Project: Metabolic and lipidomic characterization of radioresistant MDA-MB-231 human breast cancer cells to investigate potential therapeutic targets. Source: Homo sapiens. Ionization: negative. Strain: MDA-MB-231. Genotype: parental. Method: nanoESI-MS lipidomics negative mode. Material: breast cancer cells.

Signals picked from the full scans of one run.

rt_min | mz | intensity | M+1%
1.70 | 510.6 | 2.8e3 | -
1.70 | 588.5 | 2.7e3 | -
1.70 | 804.4 | 2.6e3 | -
1.70 | 1066.6 | 2.4e3 | -
1.70 | 508.2 | 2.4e3 | -
1.70 | 629.7 | 2.2e3 | -
1.71 | 775.6 | 3.2e3 | -
1.71 | 551.1 | 3.1e3 | -
1.71 | 862.6 | 2.8e3 | -
1.71 | 581.3 | 2.7e3 | -
1.71 | 777.4 | 2.5e3 | -
1.71 | 1012.5 | 2.2e3 | -
1.71 | 718.6 | 5.1e3 | 64
1.71 | 582.4 | 5.0e3 | -
1.71 | 1085.4 | 2.9e3 | -
1.71 | 837.5 | 2.7e3 | -
1.71 | 569.4 | 2.7e3 | -
1.71 | 732.3 | 2.5e3 | -
1.71 | 1086.1 | 2.3e3 | -
1.71 | 641.0 | 2.3e3 | -
1.71 | 1014.8 | 2.2e3 | -
1.71 | 832.3 | 3.3e3 | -
1.71 | 549.1 | 2.9e3 | -
1.71 | 1060.3 | 2.6e3 | -
1.71 | 1063.7 | 2.4e3 | -
1.71 | 592.1 | 4.7e3 | -
1.71 | 1066.5 | 3.1e3 | 104
1.71 | 757.4 | 2.9e3 | -
1.71 | 750.6 | 2.9e3 | -
1.71 | 622.2 | 2.6e3 | -
1.71 | 889.7 | 2.5e3 | -
1.71 | 872.6 | 2.4e3 | -
1.71 | 888.2 | 2.3e3 | -
1.71 | 556.4 | 2.2e3 | -
1.71 | 1036.6 | 2.2e3 | -
1.71 | 819.5 | 3.5e3 | -
1.71 | 749.5 | 3.2e3 | -
1.71 | 600.1 | 3.0e3 | -
1.71 | 808.7 | 2.8e3 | -
1.71 | 913.6 | 2.1e3 | -
1.72 | 748.6 | 4.1e3 | -
1.72 | 569.2 | 3.4e3 | 58
1.72 | 1066.6 | 3.2e3 | 99
1.72 | 792.5 | 2.8e3 | 80
1.72 | 631.9 | 2.7e3 | -
1.72 | 745.6 | 2.5e3 | -
1.72 | 1042.1 | 2.2e3 | -
1.72 | 556.7 | 4.4e3 | -
1.72 | 808.3 | 4.2e3 | -
1.72 | 592.1 | 4.6e3 | -
1.72 | 511.3 | 4.2e3 | -
1.72 | 747.3 | 3.9e3 | -
1.72 | 611.1 | 5.3e3 | -
1.72 | 540.2 | 4.0e3 | -
1.72 | 1062.5 | 3.0e3 | -
1.72 | 1096.7 | 2.5e3 | -
1.72 | 635.0 | 2.5e3 | -
1.72 | 626.5 | 2.1e3 | -
1.73 | 833.6 | 3.9e3 | -
1.73 | 557.1 | 3.5e3 | -
1.73 | 640.1 | 3.1e3 | -
1.73 | 838.3 | 2.3e3 | -
1.73 | 533.0 | 2.2e3 | -
1.73 | 722.7 | 2.2e3 | -
1.73 | 621.0 | 2.1e3 | -
1.73 | 611.4 | 4.3e3 | -
1.73 | 624.3 | 2.5e3 | -
1.73 | 1014.5 | 2.5e3 | -
1.73 | 857.5 | 2.3e3 | 72
1.73 | 844.6 | 2.2e3 | 67
1.73 | 779.4 | 2.2e3 | -
1.73 | 842.4 | 2.2e3 | -
1.73 | 861.6 | 4.5e3 | 57
1.73 | 762.0 | 3.0e3 | -
1.73 | 805.8 | 2.8e3 | -
1.73 | 550.6 | 2.4e3 | -
1.73 | 512.1 | 2.3e3 | -
1.73 | 837.6 | 2.3e3 | -
1.73 | 637.3 | 2.2e3 | -
1.73 | 758.3 | 4.5e3 | -
1.73 | 784.3 | 3.9e3 | -
1.73 | 1040.7 | 2.9e3 | -
1.73 | 773.6 | 2.7e3 | -
1.73 | 614.8 | 2.4e3 | -
1.73 | 721.7 | 2.3e3 | -
1.73 | 1039.4 | 2.2e3 | -
1.73 | 816.4 | 2.2e3 | -
1.73 | 1061.3 | 2.2e3 | -
1.73 | 560.7 | 5.2e3 | -
1.73 | 783.6 | 2.9e3 | -
1.73 | 632.4 | 2.8e3 | -
1.74 | 509.4 | 3.6e3 | -
1.74 | 626.2 | 3.2e3 | -
1.74 | 840.4 | 2.1e3 | -
1.74 | 640.9 | 2.5e3 | -
1.74 | 1012.9 | 2.1e3 | -
1.74 | 748.5 | 4.7e3 | 53
1.74 | 758.2 | 4.1e3 | -
1.74 | 567.6 | 3.5e3 | -
1.74 | 534.3 | 3.8e3 | -
